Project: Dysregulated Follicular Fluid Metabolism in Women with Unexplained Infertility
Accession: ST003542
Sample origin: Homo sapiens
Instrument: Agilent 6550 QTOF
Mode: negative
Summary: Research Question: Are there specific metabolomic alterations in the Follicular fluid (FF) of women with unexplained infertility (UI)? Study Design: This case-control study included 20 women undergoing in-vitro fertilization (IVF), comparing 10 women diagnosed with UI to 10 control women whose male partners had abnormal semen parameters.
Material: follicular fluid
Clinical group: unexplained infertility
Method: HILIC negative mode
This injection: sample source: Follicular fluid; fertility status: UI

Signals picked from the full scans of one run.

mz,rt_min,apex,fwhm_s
170.8293,3.72,1.4e3,99
317.0884,3.72,1.4e3,88
125.8963,3.72,1.2e3,57
371.1002,3.72,1.1e3,34
325.0117,3.72,1.1e3,22
625.0055,3.72,9.7e2,54
663.0086,3.72,8.4e2,54
400.1250,3.76,1.6e3,168
123.8989,3.76,1.5e3,105
327.1890,3.76,8.2e2,22
667.0182,3.76,8.1e2,62
172.8270,3.82,1.4e3,93
136.8596,3.82,1.3e3,95
899.0159,3.82,1.2e3,32
186.0372,3.82,1.0e3,76
471.1606,3.82,9.8e2,49
649.0039,3.82,9.5e2,45
639.0056,3.82,8.3e2,35
575.0002,3.82,7.9e2,18
924.0297,3.82,7.7e2,18
487.1580,3.88,1.4e3,108
219.8411,3.88,1.2e3,50
437.3215,3.88,1.0e3,99
461.3207,3.88,1.0e3,41
255.8171,3.88,9.6e2,32
898.5731,3.88,9.3e2,25
951.0268,3.90,1.4e3,103
459.1637,3.90,1.1e3,65
795.5875,3.90,1.1e3,12
659.0134,3.90,1.1e3,25
397.1638,3.90,9.5e2,15
936.0262,3.90,9.1e2,16
627.5502,3.91,1.3e3,118
288.0625,3.91,1.2e3,91
787.0088,3.91,1.2e3,76
643.0071,3.91,1.0e3,19
314.0976,3.91,9.4e2,12
402.1265,3.91,9.1e2,37
972.0251,3.91,8.7e2,48
850.0255,3.91,8.5e2,14
687.0082,3.95,1.0e3,70
613.0075,3.95,8.8e2,33
697.0084,4.02,1.3e3,36
767.0118,4.02,1.2e3,64
741.0088,4.02,1.1e3,75
797.0155,4.02,1.1e3,66
675.0089,4.02,1.0e3,15
587.0090,4.02,9.8e2,21
874.0184,4.02,9.7e2,22
940.0231,4.02,9.3e2,12
486.2190,4.07,1.4e3,62
305.0484,4.09,1.4e3,18
905.0189,4.09,1.2e3,17
423.0849,4.09,1.2e3,86
465.3013,4.09,1.1e3,40
878.0233,4.09,9.5e2,18
388.2464,4.10,1.2e3,15
597.0064,4.10,8.9e2,22
116.9933,4.14,1.3e3,106
489.2702,4.14,1.3e3,14
841.5806,4.14,1.2e3,10
884.0288,4.14,1.1e3,50
958.0302,4.14,1.0e3,43
938.0319,4.14,9.8e2,18
786.0182,4.14,9.3e2,26
812.0173,4.14,9.2e2,18
830.0249,4.14,8.9e2,18
781.0166,4.19,1.4e3,81
177.0373,4.19,1.2e3,94
729.0103,4.19,1.2e3,30
738.9398,4.25,1.7e3,34
297.2382,4.25,1.4e3,15
761.0177,4.25,1.4e3,108
918.0347,4.25,1.1e3,15
788.9348,4.25,1.1e3,52
661.0067,4.25,1.1e3,65
171.0159,4.25,1.1e3,63
877.5581,4.25,9.8e2,18
885.0241,4.31,1.6e3,142
837.0209,4.31,1.5e3,64
693.0139,4.31,1.4e3,66
811.0123,4.31,1.3e3,50
966.0325,4.31,1.3e3,81
970.0309,4.31,1.2e3,96
736.0198,4.31,1.0e3,41
108.8994,4.40,1.6e3,29
826.5472,4.40,1.4e3,75
870.0230,4.40,1.0e3,37
629.0131,4.40,1.0e3,48
903.0256,4.50,1.6e3,50
110.8962,4.50,1.6e3,20
804.5583,4.50,1.4e3,42
942.0294,4.50,1.2e3,43
854.0225,4.50,1.2e3,49
691.0144,4.50,1.2e3,29
854.5798,4.50,1.2e3,32
756.0255,4.50,1.2e3,29
828.5546,4.50,1.1e3,49
623.0070,4.50,1.0e3,124
607.0090,4.50,9.5e2,56
